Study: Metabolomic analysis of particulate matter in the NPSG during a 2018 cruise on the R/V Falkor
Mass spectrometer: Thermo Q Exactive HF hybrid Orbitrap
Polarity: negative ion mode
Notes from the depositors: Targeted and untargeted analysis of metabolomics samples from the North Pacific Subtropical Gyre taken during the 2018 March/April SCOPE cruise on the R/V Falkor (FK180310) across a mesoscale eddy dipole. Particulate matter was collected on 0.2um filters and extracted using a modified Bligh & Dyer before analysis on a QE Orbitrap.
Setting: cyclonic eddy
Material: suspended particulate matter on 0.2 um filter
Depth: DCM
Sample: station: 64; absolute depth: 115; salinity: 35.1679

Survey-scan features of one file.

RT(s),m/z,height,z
348,215.056,8.2e4,-
348,61.017,3.9e5,-
348,61.002,3.5e5,-
348,271.119,2.9e5,-
348,61.010,1.5e5,-
348,166.050,1.1e5,-
348,64.000,1.1e5,-
348,365.182,1.1e5,-
348,318.164,1.0e5,-
349,313.130,7.6e4,-
350,99.044,3.7e5,-
350,235.082,1.8e5,-
350,389.182,1.7e5,-
350,449.240,1.2e5,-
350,255.124,1.1e5,-
350,447.224,9.0e4,-
351,95.024,1.3e5,-
351,72.992,1.0e5,-
352,144.975,1.2e5,-
352,325.185,1.0e5,-
353,235.119,4.2e5,-
353,219.124,3.0e5,-
353,225.113,1.4e5,-
353,267.074,1.1e5,-
353,74.024,1.1e5,-
353,169.050,7.6e4,-
355,261.135,1.8e5,-
355,215.129,1.3e5,-
355,246.106,8.2e4,-
356,92.024,3.8e5,-
356,110.035,2.0e5,-
356,227.366,1.5e5,-
356,96.056,1.5e5,-
356,93.008,1.2e5,-
356,122.060,1.1e5,-
356,357.192,1.0e5,-
356,562.875,9.7e4,-
356,365.182,8.4e4,-
357,80.964,5.1e5,-
357,301.166,1.7e5,-
357,229.072,9.4e4,-
357,151.062,2.5e5,-
357,317.125,1.4e5,-
357,61.010,1.1e5,-
358,87.008,6.2e5,-
358,139.076,9.6e4,-
358,255.124,8.0e4,-
359,60.982,6.4e5,-
359,188.939,1.1e5,-
360,139.016,2.2e5,-
360,227.369,1.8e5,-
360,319.140,1.4e5,-
360,64.000,1.4e5,-
360,96.969,1.3e5,-
361,138.066,1.9e5,-
361,299.114,1.2e5,-
361,123.044,1.2e5,-
361,389.219,1.1e5,-
362,143.034,9.9e4,-
363,99.044,3.5e5,-
363,329.161,1.6e5,-
363,213.113,1.1e5,-
363,167.071,8.4e4,-
364,124.998,1.6e5,-
364,125.060,1.2e5,-
364,113.034,8.8e4,-
365,60.973,1.9e5,-
365,137.940,1.5e5,-
365,349.151,1.1e5,-
365,255.087,1.0e5,-
365,96.056,9.9e4,-
366,61.036,2.2e5,-
366,100.039,1.3e5,-
366,313.130,8.9e4,-
367,97.065,3.5e5,-
367,158.007,1.6e5,-
367,74.024,1.4e5,-
367,60.869,5.9e5,-
367,243.087,2.2e5,-
367,151.039,1.1e5,-
368,60.967,6.6e5,-
368,365.182,1.3e5,-
368,336.328,9.9e4,-
369,117.055,1.7e5,-
369,259.083,1.4e5,-
369,325.184,1.0e5,-
371,130.040,5.4e5,-
371,231.087,4.9e5,-
371,92.024,4.7e5,-
371,134.035,4.6e5,-
371,136.051,4.4e5,-
371,148.051,4.0e5,-
371,122.035,3.0e5,-
371,66.009,2.7e5,-
371,198.078,2.2e5,-
371,162.067,2.0e5,-
371,108.019,2.0e5,-
371,99.019,1.9e5,-
371,137.035,1.5e5,-
371,125.035,1.5e5,-
